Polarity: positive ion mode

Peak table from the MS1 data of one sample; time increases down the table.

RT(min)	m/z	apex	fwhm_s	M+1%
2.94	135.102	2.0e1	3	-
2.95	342.211	3.6e1	3	-
2.96	115.964	1.5e1	4	-
2.97	168.065	1.3e1	4	-
2.97	114.971	1.1e1	8	-
3.04	186.958	2.2e1	5	-
3.04	146.059	1.3e1	3	-
3.06	115.964	1.4e1	4	-
3.08	139.024	1.2e1	3	-
3.09	231.169	5.1e1	3	-
3.09	197.995	1.5e1	3	-
3.10	259.040	1.3e1	4	-
3.10	116.069	1.2e1	9	-
3.12	111.019	2.3e1	4	-
3.12	157.086	1.5e1	4	-
3.12	114.971	1.3e1	3	-
3.12	154.988	1.1e1	6	-
3.13	112.960	1.2e1	6	-
3.14	186.955	2.6e1	3	-
3.15	230.157	1.1e1	5	-
3.15	111.991	1.3e1	8	-
3.15	112.014	1.1e1	6	-
3.17	145.931	1.6e1	4	-
3.17	115.964	1.2e1	5	-
3.19	111.023	2.7e1	4	-
3.19	110.019	1.1e1	8	-
3.20	158.005	1.4e1	4	-
3.20	112.017	1.2e1	5	-
3.21	261.146	1.2e1	3	-
3.22	192.066	2.5e1	3	-
3.23	146.063	2.9e1	5	-
3.24	231.061	1.5e1	3	-
3.25	353.089	3.7e1	4	-
3.29	114.968	1.4e1	9	-
3.30	186.961	2.5e1	4	-
3.31	360.220	1.7e1	4	-
3.31	188.067	1.0e1	4	-
3.31	128.951	4.9e1	20	-
3.31	359.225	4.7e1	3	-
3.31	110.017	1.1e1	5	-
3.32	374.226	1.5e1	4	-
3.32	158.005	1.3e1	4	-
3.33	419.110	1.8e1	3	-
3.33	305.158	1.7e1	5	-
3.33	112.961	1.1e1	4	-
3.35	283.175	1.7e1	3	-
3.36	261.143	4.1e1	2	-
3.36	758.223	1.2e1	3	-
3.37	265.160	3.1e1	4	-
3.37	115.966	1.5e1	7	-
3.37	111.018	1.9e1	4	-
3.37	263.147	1.5e1	3	-
3.37	154.991	1.1e1	3	-
3.38	599.158	4.2e1	2	47
3.39	581.147	3.8e1	4	26
3.40	525.236	1.5e1	2	-
3.41	186.957	2.6e1	11	-
3.41	111.987	1.3e1	5	-
3.41	110.016	1.2e1	6	-
3.42	551.916	2.8e1	3	-
3.42	158.001	1.3e1	7	-
3.44	130.968	4.9e1	22	-
3.47	147.044	2.0e1	6	-
3.48	112.958	1.1e1	20	-
3.48	112.015	1.2e1	10	-
3.49	111.984	1.9e1	9	-
3.53	186.961	2.6e1	3	-
3.53	141.959	3.8e1	15	-
3.56	117.089	2.6e1	3	-
3.56	145.931	1.2e1	5	-
3.57	334.040	3.9e1	3	-
3.57	127.076	2.3e1	3	-
3.59	141.962	3.8e1	7	-
3.59	279.140	3.1e1	4	-
3.59	111.982	1.7e1	6	-
3.61	128.952	4.8e1	24	-
3.61	293.118	2.3e1	2	-
3.61	139.028	1.3e1	4	-
3.62	680.060	2.8e1	3	-
3.63	607.597	3.6e1	2	-
3.63	1214.204	2.9e1	3	-
3.64	579.128	4.6e1	4	-
3.64	635.063	3.3e1	3	-
3.64	693.067	3.0e1	4	-
3.64	619.093	1.7e1	3	-
3.64	130.159	1.9e1	5	-
3.65	436.177	4.3e1	9	-
3.65	145.934	1.2e1	5	-
3.69	727.204	2.5e1	3	-
3.69	111.984	2.1e1	3	-
3.71	147.048	1.5e1	6	-
3.72	186.959	2.8e1	12	-
3.72	263.142	1.3e1	4	-
3.73	130.968	5.3e1	22	-
3.74	437.203	4.2e1	4	-
3.74	744.202	1.5e1	6	-
3.75	141.960	3.7e1	13	-
3.77	114.971	1.4e1	7	-
3.79	112.016	1.2e1	7	-
3.80	452.162	2.8e1	3	-
